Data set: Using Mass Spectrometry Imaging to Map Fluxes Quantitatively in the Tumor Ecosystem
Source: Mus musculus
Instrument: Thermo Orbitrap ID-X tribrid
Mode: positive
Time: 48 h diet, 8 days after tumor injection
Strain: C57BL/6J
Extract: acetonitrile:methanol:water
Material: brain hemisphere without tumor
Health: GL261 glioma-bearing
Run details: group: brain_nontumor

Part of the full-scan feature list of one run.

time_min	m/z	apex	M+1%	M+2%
3.13	391.960	3.1e3	-	-
3.13	109.101	3.1e3	-	-
3.16	113.035	3.2e4	-	-
3.16	274.092	2.5e4	14	-
3.16	116.143	1.2e4	-	-
3.16	449.010	1.0e4	-	-
3.16	228.098	8.1e3	-	-
3.16	166.086	7.8e3	-	-
3.16	107.060	6.1e3	-	-
3.16	427.028	5.7e3	-	-
3.16	444.054	5.0e3	-	-
3.16	526.987	3.6e3	-	-
3.16	791.562	3.6e3	-	-
3.16	811.685	3.3e3	-	-
3.16	812.544	3.2e3	-	-
3.16	211.068	3.1e3	-	-
3.16	746.605	2.8e3	-	-
3.16	203.139	2.7e3	-	-
3.16	160.097	2.5e3	-	-
3.16	745.557	2.5e3	-	-
3.16	111.080	2.3e3	-	-
3.19	130.086	6.5e3	-	-
3.19	269.124	6.0e3	-	-
3.19	381.115	5.9e3	-	-
3.19	158.118	5.5e3	-	-
3.19	371.032	4.8e3	-	-
3.19	466.098	4.4e3	-	-
3.19	104.107	4.4e3	-	-
3.19	489.147	4.2e3	-	-
3.19	346.110	4.1e3	-	-
3.19	362.086	3.4e3	-	-
3.19	740.522	2.8e3	-	-
3.19	731.584	2.5e3	-	-
3.22	241.151	1.9e4	-	-
3.22	150.113	1.7e4	-	-
3.22	189.087	1.7e4	-	-
3.22	198.087	1.6e4	-	-
3.22	292.103	1.2e4	-	-
3.22	219.094	1.0e4	-	-
3.22	404.143	8.1e3	-	-
3.22	85.028	6.5e3	-	-
3.22	563.066	5.5e3	-	-
3.22	522.597	3.9e3	-	-
3.22	77.026	2.9e3	-	-
3.22	380.337	2.8e3	-	-
3.22	230.138	2.6e3	-	-
3.25	439.353	3.7e4	28	-
3.25	241.080	2.7e4	-	-
3.25	184.060	1.4e4	-	-
3.25	84.044	1.0e4	-	-
3.25	132.102	8.6e3	-	-
3.25	175.002	6.3e3	-	-
3.25	585.049	5.8e3	-	-
3.25	137.037	5.7e3	-	-
3.25	74.096	5.5e3	-	-
3.25	116.037	5.5e3	-	-
3.25	86.096	4.8e3	-	-
3.25	258.145	4.2e3	-	-
3.25	137.085	3.6e3	-	-
3.25	137.060	3.4e3	-	-
3.25	88.075	2.8e3	-	-
3.25	137.527	2.5e3	-	-
3.25	198.149	2.4e3	-	-
3.28	119.035	4.5e4	-	-
3.28	110.035	3.0e4	-	-
3.28	132.056	1.6e4	-	-
3.28	138.091	1.6e4	-	-
3.28	161.092	1.1e4	-	-
3.28	93.045	8.7e3	-	-
3.28	94.040	8.7e3	-	-
3.28	137.034	6.3e3	-	-
3.28	108.068	5.0e3	-	-
3.28	227.069	4.6e3	-	-
3.28	104.107	3.6e3	-	-
3.28	329.181	3.3e3	-	-
3.28	93.034	2.9e3	-	-
3.32	218.133	1.5e4	-	-
3.32	137.057	1.1e4	-	-
3.32	137.035	9.8e3	-	-
3.32	217.118	6.8e3	-	-
3.32	90.021	5.7e3	-	-
3.32	137.032	5.4e3	-	-
3.32	197.059	5.4e3	-	-
3.32	137.029	5.2e3	-	-
3.32	137.031	4.8e3	-	-
3.32	205.126	4.7e3	-	-
3.32	110.034	4.5e3	-	-
3.32	342.336	4.4e3	-	-
3.32	814.677	3.6e3	-	-
3.35	138.041	1.6e4	-	-
3.35	159.026	1.5e4	-	-
3.35	295.066	1.1e4	-	-
3.35	229.151	7.1e3	-	-
3.35	138.030	5.5e3	-	-
3.35	137.006	4.9e3	-	-
3.35	335.006	4.8e3	-	-
3.35	220.143	3.7e3	-	-
3.35	137.054	2.8e3	-	-
3.35	151.087	2.7e3	-	-
3.35	137.022	2.5e3	-	-
3.38	229.155	6.5e4	11	-
3.38	172.060	1.8e4	-	-
3.38	241.151	1.6e4	-	-
3.38	187.108	1.5e4	-	-
3.38	90.091	8.4e3	-	-
3.38	221.113	4.3e3	-	-
3.38	423.183	2.9e3	-	-
3.38	190.090	2.8e3	-	-
3.38	128.082	2.5e3	-	-
3.38	214.144	2.5e3	-	-
3.41	166.086	3.5e4	-	-
3.41	133.064	1.3e4	-	-
3.41	84.044	1.3e4	-	-
3.41	116.143	1.2e4	-	-
3.41	158.154	1.0e4	-	-
3.41	240.109	7.6e3	-	-
3.41	139.061	6.6e3	-	-
3.41	226.082	6.1e3	-	-
3.41	94.040	5.7e3	-	-
3.41	129.066	4.9e3	-	-
3.41	108.068	4.8e3	-	-
3.41	191.103	4.0e3	-	-
3.41	202.144	3.3e3	-	-
3.44	211.069	4.9e4	9	-
3.44	120.079	2.0e4	-	-
3.44	125.071	4.4e3	-	-
3.44	141.066	4.2e3	-	-
3.44	170.117	4.1e3	-	-
3.44	203.139	2.6e3	-	-
3.44	127.087	2.5e3	-	-
3.47	80.049	3.5e4	-	-
3.47	144.102	1.0e4	-	-
3.47	171.076	9.2e3	-	-
3.47	333.335	8.6e3	-	-
3.47	118.123	7.7e3	-	-
3.47	656.434	6.9e3	34	-
3.47	211.066	4.5e3	-	-
3.47	753.562	3.6e3	-	-
3.47	547.915	3.4e3	-	-
3.47	444.332	2.6e3	-	-
3.51	130.048	9.1e3	-	-
3.51	151.061	4.6e3	-	-
3.51	99.055	4.0e3	-	-
3.51	104.107	3.5e3	-	-
3.54	103.053	4.7e4	-	-
3.54	212.092	4.3e4	-	-
3.54	302.125	1.7e4	-	-
3.54	144.102	1.5e4	-	-
3.54	149.060	1.3e4	-	-
3.54	241.151	1.1e4	-	-
3.54	95.060	8.8e3	-	-
3.54	111.055	8.2e3	-	-
3.54	116.071	7.2e3	-	-
3.54	125.071	4.8e3	-	-
3.54	80.037	4.5e3	-	-
3.54	75.010	4.5e3	-	-
3.54	88.076	4.3e3	-	-
3.54	110.060	3.5e3	-	-
3.54	235.913	3.4e3	-	-
3.54	141.066	3.1e3	-	-
3.54	94.053	3.1e3	-	-
3.54	109.076	3.0e3	-	-
3.57	172.060	3.5e4	9	-
3.57	190.107	2.3e4	-	-
3.57	102.046	2.2e4	-	-
3.57	138.091	1.8e4	-	-
3.57	301.139	1.7e4	-	-
3.57	114.091	1.7e4	-	-
3.57	118.086	1.6e4	-	-
3.57	106.053	1.3e4	-	-
3.57	121.966	1.2e4	-	-
3.57	166.072	1.1e4	-	-
3.57	365.316	9.4e3	-	-
3.57	284.331	6.9e3	-	-
3.57	298.114	5.6e3	-	-
3.57	170.117	5.2e3	-	-
3.57	115.087	5.2e3	-	-
3.57	162.022	3.0e3	-	-
3.57	170.092	2.4e3	-	-
3.60	118.064	4.3e4	-	-
3.60	304.300	3.3e4	24	-
3.60	173.478	2.2e4	-	-
3.60	116.143	1.3e4	-	-
3.60	113.000	1.3e4	-	-
3.60	83.060	1.1e4	-	-
3.60	119.073	8.8e3	-	-
3.60	129.066	8.8e3	-	-
3.60	244.064	7.5e3	-	-
3.60	130.086	6.1e3	-	-
3.60	166.079	6.1e3	-	-
3.60	193.143	5.9e3	-	-
3.60	599.980	5.6e3	-	-
3.60	187.037	5.5e3	-	-
3.60	147.076	4.5e3	-	-
3.60	105.070	4.1e3	-	-
3.60	781.257	3.7e3	-	-
3.60	839.462	3.5e3	-	-
3.60	284.294	3.4e3	-	-
3.60	231.170	3.4e3	-	-
3.60	124.058	2.9e3	-	-
